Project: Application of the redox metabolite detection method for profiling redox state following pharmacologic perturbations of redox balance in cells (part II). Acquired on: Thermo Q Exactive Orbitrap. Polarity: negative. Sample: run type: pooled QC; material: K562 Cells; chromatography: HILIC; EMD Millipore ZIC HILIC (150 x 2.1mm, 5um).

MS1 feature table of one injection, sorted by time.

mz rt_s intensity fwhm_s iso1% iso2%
337.331 292 3.5e4 15 - -
610.902 292 3.4e4 9 - -
234.150 292 3.2e4 17 - -
412.950 292 3.2e4 13 - -
260.129 292 3.1e4 11 - -
456.887 292 2.7e4 4 - -
446.955 293 7.8e4 10 - -
220.008 293 3.3e4 9 - -
553.004 294 2.2e5 17 - -
385.979 294 1.7e5 18 - -
106.996 294 1.7e5 26 - -
196.041 294 8.7e4 17 - -
257.996 294 7.9e4 4 - -
158.998 294 6.5e4 15 - -
228.024 294 5.4e4 9 - -
386.971 294 4.4e4 6 - -
143.035 294 3.3e4 9 - -
280.237 294 2.9e4 17 - -
170.020 296 2.1e5 20 - -
748.982 296 2.0e5 13 - -
459.328 296 1.3e5 86 - -
158.127 296 1.1e5 127 - -
122.001 296 9.7e4 17 - -
242.176 296 8.6e4 59 - -
123.009 296 8.1e4 17 - -
80.780 296 8.0e4 13 - -
142.051 296 7.0e4 15 - -
316.040 296 6.5e4 16 - -
180.993 296 6.3e4 17 - -
80.779 296 5.7e4 11 - -
172.143 296 5.7e4 33 - -
290.013 296 5.5e4 7 - -
440.942 296 5.0e4 15 - -
172.106 296 4.8e4 17 - -
183.103 296 4.3e4 15 - -
199.022 296 4.3e4 13 - -
306.967 296 3.8e4 9 - -
555.022 296 3.6e4 11 - -
90.750 296 3.4e4 11 - -
689.189 296 3.2e4 17 - -
676.177 296 3.1e4 7 - -
506.914 296 3.0e4 11 - -
309.172 296 2.5e4 9 - -
770.963 298 1.5e5 15 - -
187.022 298 1.3e5 20 - -
311.995 298 9.5e4 20 - -
574.082 298 7.7e4 13 36 -
400.950 298 7.5e4 12 - -
114.056 298 6.6e4 22 - -
554.010 298 6.3e4 9 - -
117.929 298 6.1e4 52 - -
157.051 298 5.6e4 26 - -
221.119 298 5.6e4 10 - -
112.986 298 5.0e4 15 - -
92.022 298 4.1e4 11 - -
539.026 298 4.0e4 11 - -
460.970 298 3.6e4 11 - -
261.010 298 3.5e4 9 - -
597.067 298 2.9e4 9 - -
482.955 298 2.9e4 9 - -
246.024 298 2.8e4 8 - -
227.072 298 2.7e4 15 - -
225.150 298 2.6e4 7 - -
601.125 298 2.6e4 4 - -
685.206 298 2.2e4 13 - -
490.940 299 1.8e5 20 - -
460.924 299 3.4e4 13 - -
675.173 299 2.6e4 15 - -
103.040 300 1.5e5 13 - -
96.978 300 8.2e4 68 - -
274.006 300 7.6e4 18 - -
749.985 300 7.4e4 11 - -
442.966 300 5.6e4 14 - -
402.974 300 5.0e4 17 - -
224.083 300 4.8e4 5 - -
169.124 300 4.7e4 144 - -
117.056 300 4.6e4 22 - -
105.936 300 4.2e4 28 - -
212.003 300 3.6e4 20 - -
274.993 300 3.4e4 9 - -
316.891 300 2.7e4 4 - -
315.255 300 2.4e4 4 - -
248.002 300 2.4e4 7 - -
277.145 300 2.4e4 15 - -
280.207 300 2.3e4 13 - -
596.064 301 6.8e4 21 - -
241.217 302 1.4e5 68 - -
220.147 302 7.4e4 7 - -
491.943 302 4.0e4 14 - -
153.092 302 3.9e4 15 - -
254.221 302 3.8e4 16 - -
295.228 302 3.2e4 33 - -
523.915 302 3.1e4 17 - -
296.995 302 2.6e4 15 - -
529.019 302 2.6e4 13 - -
423.222 302 2.4e4 4 - -
458.937 304 2.2e4 11 - -
530.932 305 8.6e4 20 - -
116.960 305 5.4e4 192 - -
163.113 305 5.3e4 22 - -
820.575 305 4.6e4 20 - -
143.035 305 3.9e4 15 - -
340.986 305 3.2e4 13 - -
286.920 305 2.9e4 11 - -
250.153 305 2.6e4 7 - -
524.914 305 2.4e4 7 - -
341.197 305 2.3e4 17 - -
236.106 306 3.6e4 57 - -
130.087 307 1.8e5 7 - -
171.067 307 6.8e4 247 - -
145.051 307 4.6e4 31 - -
596.905 307 4.0e4 11 - -
105.960 307 3.9e4 15 - -
166.041 307 2.9e4 13 - -
472.914 307 2.6e4 20 - -
240.144 307 2.1e4 11 - -
91.040 309 7.4e4 17 - -
127.077 309 4.9e4 28 - -
628.879 309 3.4e4 15 - -
226.084 309 3.0e4 9 - -
225.161 309 2.9e4 9 - -
191.108 309 2.6e4 9 - -
180.034 309 2.6e4 9 - -
143.916 309 2.4e4 17 - -
538.885 309 2.3e4 26 - -
149.097 311 4.9e4 61 - -
134.073 311 3.9e4 15 - -
224.916 311 2.7e4 10 - -
134.865 311 2.6e4 9 - -
227.072 311 2.4e4 9 - -
140.978 313 1.0e5 50 - -
562.906 313 5.3e4 34 21 -
184.968 313 3.9e4 11 - -
116.035 313 3.9e4 17 - -
132.868 313 3.6e4 13 - -
146.025 313 3.6e4 17 - -
187.061 313 3.5e4 20 - -
245.039 313 3.2e4 20 - -
116.080 313 3.1e4 9 - -
320.896 313 2.2e4 13 - -
194.906 316 1.8e5 37 - -
321.001 316 2.9e4 7 - -
263.023 316 2.7e4 15 - -
131.071 316 2.5e4 9 - -
174.041 316 2.4e4 13 - -
254.015 316 2.3e4 15 - -
242.103 317 2.3e4 13 - -
206.047 318 1.8e5 50 - -
312.173 318 1.3e5 88 - -
245.030 318 6.2e4 10 - -
137.987 318 4.5e4 39 - -
272.883 318 3.7e4 8 - -
427.307 318 3.6e4 42 - -
234.150 318 2.9e4 7 - -
327.985 318 2.8e4 11 - -
224.166 318 2.7e4 15 - -
490.302 318 2.5e4 11 - -
283.256 318 2.5e4 9 - -
313.239 318 2.4e4 7 - -
220.936 318 2.2e4 7 - -
283.164 320 2.1e5 13 14 -
170.997 320 1.3e5 46 - -
130.092 320 6.7e4 13 - -
310.878 320 5.8e4 15 - -
185.082 320 5.6e4 65 - -
213.982 320 5.3e4 35 - -
260.981 320 4.1e4 7 - -
107.050 320 3.8e4 24 - -
244.986 320 3.4e4 13 - -
270.976 320 3.4e4 15 - -
227.093 320 3.4e4 7 - -
298.157 320 3.3e4 26 - -
342.017 320 3.1e4 9 - -
166.016 320 2.6e4 15 - -
266.151 320 2.5e4 13 - -
228.071 320 2.4e4 9 - -
229.072 320 2.4e4 7 - -
322.176 320 2.3e4 7 - -
315.255 320 2.3e4 9 - -
239.140 322 1.6e5 87 19 -
137.105 322 1.5e5 15 - -
172.958 322 1.1e5 44 - -
185.155 322 9.2e4 175 - -
89.014 322 9.0e4 11 - -
89.031 322 6.2e4 17 - -
188.078 322 5.1e4 9 - -
131.084 322 4.7e4 11 - -
334.035 322 4.0e4 11 - -
170.028 322 4.0e4 11 - -
250.037 322 3.8e4 23 - -
194.083 322 3.7e4 20 - -
225.186 322 3.4e4 7 - -
250.153 322 2.5e4 11 - -
311.223 322 2.1e4 13 - -
290.029 323 5.4e4 45 - -
204.914 324 1.3e5 46 - -
129.056 324 1.1e5 270 - -
168.050 324 1.1e5 74 - -
146.046 324 9.7e4 17 - -
253.145 324 7.2e4 41 - -
236.125 324 7.0e4 41 - -
138.942 324 5.3e4 20 - -
169.087 324 5.3e4 22 - -
224.916 324 4.2e4 7 - -
276.044 324 3.8e4 11 - -
137.025 324 3.6e4 24 - -
115.021 324 3.5e4 15 - -
288.986 324 3.4e4 11 - -
280.237 324 3.3e4 7 - -
269.213 324 2.9e4 7 - -
259.961 324 2.7e4 4 - -
227.129 324 2.6e4 32 - -
465.979 324 2.5e4 7 - -
236.174 324 2.3e4 4 - -
89.018 326 1.1e5 11 - -
272.019 326 8.4e4 25 - -
377.984 326 7.6e4 35 - -
221.013 326 5.6e4 5 - -
168.013 326 3.9e4 33 - -
320.896 326 3.6e4 12 - -
371.067 326 3.5e4 47 - -
211.134 326 3.4e4 17 - -
283.256 326 3.2e4 14 - -
286.920 326 2.8e4 7 - -
254.076 326 2.7e4 4 - -
699.483 326 2.7e4 32 - -
245.039 326 2.5e4 31 - -
227.093 326 2.5e4 4 - -
267.161 326 2.3e4 7 - -
294.904 329 1.7e5 35 - -
89.028 329 1.6e5 22 - -
89.030 329 1.3e5 13 - -
89.016 329 1.2e5 13 - -
312.012 329 1.2e5 36 - -
156.943 329 9.8e4 46 - -
166.958 329 6.3e4 44 - -
94.993 329 5.5e4 72 - -
122.033 329 5.2e4 52 - -
417.976 329 4.2e4 36 - -
91.040 329 3.4e4 24 - -
294.043 329 3.1e4 16 - -
133.066 329 2.9e4 9 - -
166.016 329 2.6e4 26 - -
447.981 329 2.6e4 15 - -
328.926 329 2.5e4 11 - -
280.207 329 2.5e4 13 - -
243.160 329 2.3e4 7 - -
260.929 329 2.3e4 7 - -
239.060 330 7.7e4 36 - -
206.950 331 1.1e5 44 - -
244.906 331 9.4e4 33 - -
180.958 331 9.2e4 39 - -
96.970 331 8.7e4 135 - -
140.966 331 6.9e4 52 - -
113.061 331 5.2e4 28 - -
144.976 331 5.1e4 24 - -
294.135 331 4.9e4 52 - -
183.103 331 4.0e4 94 - -
117.056 331 3.8e4 22 - -
78.986 331 3.4e4 13 - -
159.103 331 3.0e4 20 - -
254.221 331 2.9e4 5 - -
355.099 331 2.6e4 7 - -
315.255 331 2.1e4 7 - -
257.089 332 4.2e4 13 - -
334.897 333 1.2e5 25 - -
246.930 333 7.5e4 21 - -
137.036 333 7.0e4 57 - -
157.051 333 4.9e4 31 - -
105.936 333 4.1e4 15 - -
107.050 333 3.8e4 18 - -
224.916 333 3.7e4 8 - -
312.915 333 3.6e4 20 - -
210.986 333 3.5e4 22 - -
262.908 333 3.3e4 14 - -
209.091 333 3.2e4 9 - -
140.072 333 2.9e4 26 - -
268.925 333 2.9e4 17 - -
312.902 333 2.8e4 13 - -
244.966 333 2.7e4 13 - -
152.072 333 2.7e4 15 - -
226.182 333 2.5e4 11 - -
258.921 333 2.4e4 20 - -
123.056 333 2.4e4 9 - -
360.889 333 2.3e4 8 - -
223.134 333 2.3e4 16 - -
220.937 333 2.2e4 9 - -
319.598 333 2.1e4 22 - -
118.952 333 2.1e4 9 - -
350.871 335 3.5e4 23 - -
194.082 335 3.5e4 26 - -
156.067 335 3.4e4 24 - -
131.035 335 3.0e4 26 - -
143.035 335 2.9e4 13 - -
72.993 335 2.8e4 18 - -
352.895 335 2.6e4 13 - -
158.944 335 2.4e4 18 - -
259.107 335 2.2e4 9 - -
173.082 335 2.2e4 18 - -
222.915 337 7.7e4 20 - -
342.097 337 7.1e4 33 - -
400.869 337 5.9e4 16 - -
127.077 337 4.2e4 18 - -
163.113 337 3.2e4 13 - -
201.114 337 2.9e4 11 - -
187.061 337 2.9e4 24 - -
240.144 337 2.2e4 18 - -
295.886 340 4.7e4 24 - -
328.880 340 3.4e4 14 - -
184.968 340 3.4e4 20 - -
309.174 340 2.6e4 9 - -
112.988 340 2.5e4 20 - -
206.938 340 2.5e4 18 - -
250.948 340 2.4e4 7 - -
341.197 340 2.2e4 18 - -
162.960 342 1.3e5 50 - -
145.051 342 4.2e4 26 - -
105.961 342 3.4e4 22 - -
190.036 342 3.3e4 18 - -
400.008 342 3.2e4 10 - -
130.023 342 2.8e4 22 - -
153.042 342 2.5e4 13 - -
283.164 344 1.4e5 8 10 -
221.155 344 5.0e4 52 - -
132.868 344 4.8e4 15 - -
124.041 344 3.3e4 24 - -
294.043 344 2.7e4 10 - -
116.035 344 2.6e4 24 - -
215.065 346 1.5e5 11 - -
333.092 346 8.0e4 23 - -
221.105 346 3.8e4 12 - -
334.035 346 3.4e4 10 - -
198.955 346 3.0e4 22 - -
155.001 346 2.9e4 13 - -
228.071 346 2.4e4 8 - -
212.003 346 2.3e4 22 - -
125.025 346 2.3e4 20 - -
342.599 346 2.2e4 24 - -
254.076 346 2.1e4 8 - -
129.039 348 1.4e5 9 - -
137.105 348 9.7e4 15 - -
408.956 348 7.6e4 9 - -
177.041 348 7.2e4 15 - -
426.968 348 6.8e4 24 - -
130.082 348 4.8e4 9 - -
233.030 348 4.2e4 12 - -
251.032 348 4.0e4 9 - -
492.938 348 4.0e4 12 - -
114.056 348 3.9e4 28 - -
352.214 348 3.7e4 13 - -
207.945 348 3.6e4 9 - -
101.981 348 3.3e4 11 - -
273.917 348 2.8e4 9 - -
131.084 348 2.6e4 9 - -
188.078 348 2.5e4 15 - -
291.025 348 2.2e4 7 - -
514.920 348 2.2e4 12 - -
239.077 349 3.2e4 12 - -
355.188 350 9.2e4 19 - -
270.102 350 5.8e4 11 - -
685.205 350 5.0e4 15 - -
365.011 350 4.7e4 7 - -
155.993 350 4.7e4 9 - -
295.974 350 4.6e4 7 - -
251.016 350 4.4e4 8 - -
522.323 350 2.5e4 9 - -
361.947 350 2.4e4 4 - -
356.173 350 2.4e4 9 - -
163.025 350 2.3e4 9 - -
464.287 350 2.2e4 4 - -
274.988 352 5.2e4 8 - -
167.005 353 2.0e5 15 - -
165.997 353 1.7e5 15 - -
197.031 353 1.5e5 13 - -
234.995 353 1.3e5 11 - -
120.999 353 8.3e4 13 - -
342.984 353 7.3e4 12 - -
116.072 353 6.9e4 22 - -
273.076 353 6.5e4 11 - -
576.080 353 5.6e4 10 - -
297.991 353 4.4e4 7 - -
169.087 353 3.7e4 46 - -
598.062 353 3.6e4 13 - -
176.028 353 3.1e4 15 - -
201.113 353 2.8e4 39 - -
501.925 353 2.6e4 9 - -
242.221 353 2.1e4 9 - -
471.951 354 1.2e5 9 - -
449.969 354 5.0e4 10 - -
373.018 354 4.1e4 11 - -
490.302 354 2.8e4 16 - -
150.002 355 2.1e5 15 - -
537.998 355 1.9e5 10 30 -
128.046 355 7.7e4 11 - -
386.020 355 7.7e4 10 - -
342.044 355 6.4e4 9 - -
181.992 355 5.7e4 15 - -
292.011 355 4.4e4 10 - -
622.978 355 4.3e4 8 - -
123.015 355 4.1e4 11 - -
